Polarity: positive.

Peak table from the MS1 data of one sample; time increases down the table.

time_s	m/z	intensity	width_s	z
664	130.963	2.9e1	10	-
665	1016.529	2.7e1	4	1
665	263.233	2.4e1	8	-
666	430.887	2.0e1	5	-
666	488.246	2.8e1	5	-
667	494.316	3.0e1	3	-
668	558.165	5.2e1	12	-
668	696.419	2.4e1	6	-
669	559.168	4.6e1	10	-
669	335.251	3.1e1	4	-
669	115.965	2.1e1	16	-
669	561.169	3.9e1	10	-
669	110.019	2.7e1	5	-
669	661.374	2.4e1	8	-
669	259.201	2.3e1	5	-
670	702.371	2.7e1	7	-
671	141.959	3.1e1	10	-
671	139.985	2.8e1	4	-
671	1010.504	2.9e1	8	-
672	534.206	2.3e1	8	-
672	128.952	2.4e1	8	-
672	130.966	2.2e1	19	-
672	240.097	2.1e1	3	-
673	982.533	8.9e1	9	1
673	338.277	4.7e1	5	-
673	184.983	2.3e1	5	-
675	1024.580	3.9e1	8	-
675	412.210	6.1e1	5	-
675	1046.550	2.6e1	8	-
675	1352.392	2.6e1	5	3
676	240.096	3.5e1	4	-
676	1058.630	3.3e1	7	-
676	539.302	2.2e1	2	-
677	997.620	4.6e1	3	1
677	619.243	3.4e1	7	-
677	1014.539	2.5e1	7	2
677	560.364	2.3e1	4	-
677	1014.784	2.2e1	6	2
677	1053.580	2.0e1	4	-
677	243.209	2.0e1	4	-
677	634.193	2.6e1	10	-
677	620.268	2.2e1	8	-
678	240.100	3.4e1	8	-
678	139.990	3.4e1	15	-
678	546.786	3.0e1	5	2
678	548.289	2.4e1	6	-
678	184.980	2.1e1	5	-
678	1039.675	3.7e1	3	-
678	620.252	2.2e1	4	-
679	635.202	8.9e1	7	-
679	632.192	5.2e1	12	-
679	637.198	5.2e1	8	-
679	568.228	3.8e1	5	-
679	288.626	2.5e1	4	-
679	440.272	2.4e1	5	-
679	546.775	2.1e1	5	-
679	603.249	2.1e1	10	-
680	617.240	2.7e1	4	-
680	1120.585	2.3e1	3	-
680	453.234	2.7e1	5	-
680	639.185	2.1e1	5	-
681	545.786	3.3e1	4	-
681	601.261	7.5e1	11	-
681	482.317	4.9e1	5	-
681	544.270	4.2e1	8	-
681	569.236	4.2e1	4	-
681	1149.501	2.7e1	5	-
681	553.280	2.5e1	7	-
681	406.180	2.1e1	5	-
682	561.266	9.2e1	12	-
682	635.196	9.1e1	9	1
682	111.519	2.3e1	19	-
682	515.319	3.3e1	3	-
683	498.310	5.6e1	9	-
683	511.253	5.6e1	9	1
683	569.229	3.7e1	9	-
683	158.961	4.8e1	13	-
683	568.229	3.4e1	5	-
683	483.330	2.8e1	7	-
683	128.953	2.4e1	6	-
683	229.048	2.4e1	4	-
683	115.964	2.3e1	4	-
683	1054.635	2.1e1	5	-
684	532.344	8.6e1	9	-
684	546.361	7.7e1	9	1
684	561.384	3.9e1	5	-
684	275.199	3.2e1	4	-
684	263.235	3.0e1	6	-
684	992.605	4.4e1	3	-
684	355.277	4.3e1	10	-
684	545.254	2.2e1	6	-
685	471.228	5.9e1	5	-
685	141.957	2.6e1	8	-
685	1077.510	2.1e1	3	-
686	701.366	9.1e1	9	1
687	535.219	2.1e1	5	-
687	1028.546	2.1e1	4	-
687	482.319	6.8e1	5	-
687	275.200	4.3e1	6	-
687	702.375	3.6e1	7	-
687	525.250	2.0e1	3	-
688	500.271	6.8e1	11	-
688	1009.500	3.6e1	9	-
688	558.164	3.5e1	6	-
688	392.180	2.6e1	6	-
688	130.967	2.5e1	4	-
688	128.951	2.4e1	45	-
688	338.268	2.2e1	4	-
689	955.572	7.2e1	4	1
689	410.189	2.7e1	5	-
689	470.231	6.2e1	8	-
689	533.205	2.2e1	4	-
689	184.982	2.2e1	6	-
690	955.564	5.1e1	8	1
690	501.269	3.3e1	5	-
690	467.113	2.4e1	6	-
690	530.250	3.1e1	9	-
690	461.280	2.8e1	9	-
690	563.188	2.7e1	9	-
690	115.965	2.3e1	13	-
690	467.122	2.2e1	3	-
691	984.539	9.0e1	8	-
691	489.255	7.2e1	10	1
691	528.243	5.0e1	10	-
691	534.218	2.7e1	5	-
691	155.003	2.2e1	5	-
691	1038.469	2.0e1	2	-
691	259.203	5.8e1	10	-
691	1011.506	5.1e1	7	-
691	1025.579	4.5e1	9	-
691	413.210	3.1e1	13	-
691	139.991	2.5e1	7	-
691	577.222	2.0e1	4	-
691	1004.506	2.0e1	6	-
692	997.620	8.2e1	8	1
692	1026.581	6.1e1	9	-
692	1046.550	4.3e1	6	-
692	288.627	2.6e1	4	-
692	1078.500	2.5e1	6	-
692	1050.525	2.2e1	5	-
692	529.249	8.4e1	15	-
692	1039.668	6.1e1	6	1
692	412.204	5.8e1	10	-
692	569.225	4.0e1	3	-
692	287.626	3.6e1	6	-
692	1048.560	3.3e1	8	-
692	229.050	3.0e1	6	-
692	508.262	3.0e1	4	-
692	558.178	2.7e1	5	-
692	1080.498	2.1e1	9	-
692	260.206	2.1e1	4	-
693	1013.526	2.9e1	6	-
693	540.752	2.4e1	4	-
693	1042.542	2.3e1	5	-
693	539.756	2.3e1	5	-
693	523.341	8.2e1	3	-
693	1075.508	3.1e1	3	1
693	548.789	2.2e1	6	-
694	470.235	4.9e1	4	-
694	508.268	3.1e1	5	-
694	546.779	2.8e1	7	-
694	547.289	3.4e1	4	-
694	1043.559	2.1e1	5	-
694	241.196	2.0e1	12	-
695	1077.506	3.7e1	5	1
695	617.239	2.2e1	8	-
695	620.264	2.1e1	5	-
695	1075.489	4.1e1	4	-
695	158.964	3.5e1	5	-
695	633.197	3.5e1	6	-
696	561.383	4.2e1	3	-
696	453.238	3.9e1	3	-
696	287.622	2.8e1	4	-
696	598.300	2.4e1	4	-
696	1021.575	2.3e1	4	-
696	1082.528	3.0e1	8	-
697	580.278	6.7e1	7	1
697	544.276	6.6e1	8	2
697	545.265	4.3e1	6	-
697	545.785	3.9e1	5	-
697	534.331	3.5e1	3	-
697	601.259	3.5e1	11	-
697	405.262	2.6e1	8	-
697	568.230	7.6e1	5	-
697	533.354	6.8e1	6	-
697	511.245	6.6e1	9	-
697	515.314	5.6e1	7	1
697	619.259	4.4e1	8	-
697	269.170	2.5e1	5	-
698	355.276	5.2e1	7	-
698	571.244	4.6e1	6	1
698	279.227	3.9e1	3	-
698	309.025	2.4e1	4	-
698	543.777	6.6e1	5	-
698	635.191	5.1e1	4	-
698	141.962	4.4e1	6	-
698	800.436	3.3e1	5	-
698	633.191	2.7e1	6	-
698	800.923	2.6e1	3	2
698	407.185	2.4e1	7	-
699	431.194	3.9e1	8	-
699	498.311	3.5e1	8	-
699	569.239	6.6e1	3	1
699	243.210	4.9e1	7	-
699	543.769	4.5e1	3	-
700	139.986	2.8e1	3	-
700	286.117	2.4e1	3	-
700	311.022	3.0e1	3	-
700	141.959	2.9e1	7	-
700	637.201	2.4e1	11	-
701	583.402	2.3e1	6	-
701	478.289	3.8e1	10	-
703	338.272	6.7e1	8	-
703	620.290	3.0e1	7	-
703	677.364	2.5e1	4	-
704	619.278	8.1e1	13	-
704	651.222	2.7e1	5	1
704	650.207	2.5e1	7	-
704	115.967	2.4e1	8	-
706	1103.038	2.2e1	7	2
706	1102.788	2.4e1	4	-
708	974.496	2.4e1	10	-
708	545.386	2.2e1	3	-
708	1103.056	2.1e1	5	2
708	1102.539	2.1e1	6	-
708	113.964	4.1e1	67	-
709	1103.797	3.3e1	6	-
709	143.961	2.7e1	8	-
709	1102.797	2.4e1	3	2
710	523.286	6.6e1	5	-
711	186.965	3.0e1	8	-
711	115.964	2.4e1	6	-
711	110.017	3.3e1	62	-
712	140.996	2.6e1	6	-
712	261.221	2.8e1	2	-
713	141.959	4.1e1	18	-
714	529.245	4.8e1	10	-
715	507.265	6.6e1	10	-
715	415.223	4.3e1	10	-
715	141.988	2.1e1	5	-
715	112.516	2.0e1	10	-
716	184.983	3.5e1	21	-
716	434.233	3.0e1	10	-
716	508.273	2.1e1	4	-
717	158.962	5.5e1	22	-
717	261.217	4.4e1	4	-
717	456.214	2.0e1	3	-
717	115.964	2.4e1	8	-
718	261.219	4.1e1	8	-
718	489.155	3.5e1	3	-
719	336.263	7.6e1	9	-
719	455.214	6.0e1	10	-
719	545.378	2.9e1	6	-
719	489.147	2.5e1	4	-
721	331.282	2.1e1	6	-
722	677.366	4.1e1	6	-
722	112.514	2.1e1	6	-
724	357.263	7.0e1	3	-
724	445.305	3.5e1	4	-
724	703.379	3.1e1	8	-
724	401.283	5.8e1	8	-
724	313.251	5.5e1	5	-
724	184.988	2.6e1	8	-
725	703.392	3.2e1	4	-
725	115.966	2.9e1	2	-
725	424.360	2.0e1	6	-
726	380.334	3.6e1	7	-
726	336.265	3.0e1	4	-
727	182.970	2.2e1	3	-
728	619.285	2.6e1	4	-
729	436.280	7.3e1	4	-
729	278.187	2.3e1	6	-
730	277.177	7.1e1	7	-
730	519.325	3.8e1	3	-
730	141.984	2.1e1	7	-
731	597.296	6.8e1	12	-
731	296.141	2.0e1	4	-
731	277.183	7.5e1	5	-
731	598.285	3.7e1	5	-
731	262.144	2.2e1	5	-
732	480.303	6.9e1	6	-
732	275.625	2.1e1	5	-
732	297.143	2.8e1	9	2
732	115.963	2.3e1	3	-
733	619.280	3.7e1	5	-
733	478.325	2.1e1	5	-
733	141.960	3.7e1	10	-
734	499.329	3.6e1	5	-
734	337.272	3.0e1	6	-
734	355.288	2.1e1	7	-
735	619.274	2.9e1	3	-
736	143.963	2.6e1	8	-
736	295.229	2.1e1	3	-
736	415.219	4.4e1	10	-
736	544.332	2.9e1	7	-
736	184.983	2.9e1	10	-
737	455.216	3.5e1	7	-
738	141.969	5.6e1	6	-
738	336.265	2.3e1	4	-
739	139.987	5.4e1	37	-
742	140.997	2.4e1	9	-
742	357.302	2.4e1	5	-
743	703.395	3.6e1	5	1
744	115.965	3.5e1	20	-
745	158.964	3.9e1	7	-
745	112.516	2.7e1	18	-
747	481.312	4.2e1	3	-
747	113.014	2.4e1	16	-
749	355.288	2.0e1	5	-
749	539.314	5.6e1	4	1
750	113.016	2.1e1	6	-
750	140.992	2.9e1	11	-
751	184.984	4.6e1	10	-
751	141.960	3.2e1	11	-
751	433.229	2.5e1	4	-
751	544.336	2.8e1	5	1
751	412.202	2.1e1	2	-
752	263.237	3.0e1	6	1
755	184.988	3.1e1	2	-
756	301.140	4.7e1	6	-
756	182.963	2.5e1	6	-
757	149.023	5.8e1	7	-
757	186.972	2.6e1	4	-
758	158.961	4.7e1	17	-
760	139.989	5.4e1	21	-
760	184.987	4.4e1	11	1
761	115.965	2.7e1	7	-
761	113.014	2.1e1	13	-
763	580.322	3.4e1	4	-
764	184.984	3.9e1	10	1
765	589.359	3.1e1	5	-
765	140.994	3.0e1	12	-
765	112.516	2.1e1	15	-
765	545.369	2.0e1	3	-
766	141.961	3.6e1	7	-
766	588.363	7.6e1	7	-
766	622.363	6.7e1	6	-
767	143.959	3.7e1	28	-
767	303.684	2.5e1	6	-
770	563.210	2.9e1	3	-
771	565.205	2.2e1	4	-
772	471.255	3.3e1	9	-
773	532.274	2.6e1	3	-
773	113.964	2.3e1	21	-
774	510.294	3.7e1	3	-
774	563.204	2.5e1	12	-
775	548.369	2.6e1	4	-
776	473.153	2.5e1	10	-
777	1017.554	2.0e1	7	-
777	491.274	6.2e1	14	1
777	547.315	2.9e1	4	-
778	580.320	5.4e1	6	-
778	182.964	2.4e1	3	-
779	334.305	2.9e1	6	-
779	140.996	2.6e1	13	-
780	812.455	9.1e1	19	1
780	510.350	7.7e1	7	-
780	742.460	3.5e1	5	-
780	336.263	2.2e1	7	-
780	747.424	9.2e1	7	1
780	588.352	7.1e1	4	-
780	693.452	6.1e1	8	-
780	497.305	3.4e1	5	-
780	719.345	2.8e1	6	-
781	903.471	2.5e1	3	-
781	719.856	2.5e1	5	2
781	464.220	3.3e1	4	-
781	829.439	2.4e1	4	-
782	335.256	7.5e1	15	-
782	927.429	2.9e1	3	-
782	902.478	2.7e1	8	-
782	273.081	2.0e1	5	-
782	588.366	5.8e1	7	-
782	271.083	4.9e1	6	-
782	622.367	4.7e1	8	1
782	901.476	2.7e1	3	-
782	719.359	2.5e1	7	-
782	855.499	2.2e1	9	-
783	466.213	7.4e1	12	1
783	550.411	6.4e1	6	-
783	303.686	3.1e1	6	-
783	926.432	2.9e1	7	-
783	271.189	3.1e1	10	-
784	634.441	2.2e1	6	-
786	713.478	2.3e1	5	-
786	545.379	8.8e1	9	-
786	747.434	7.0e1	5	1
786	143.960	4.1e1	25	-
786	140.994	2.9e1	10	-
786	466.711	2.9e1	5	-
786	533.400	2.7e1	5	-
786	829.438	2.6e1	4	-
787	546.391	5.1e1	4	-
787	184.985	4.7e1	21	-
787	693.458	4.4e1	5	1
787	742.472	2.7e1	5	-
787	335.146	2.5e1	3	-
787	465.717	7.0e1	12	-
787	595.301	6.7e1	5	-
787	550.411	5.8e1	3	-
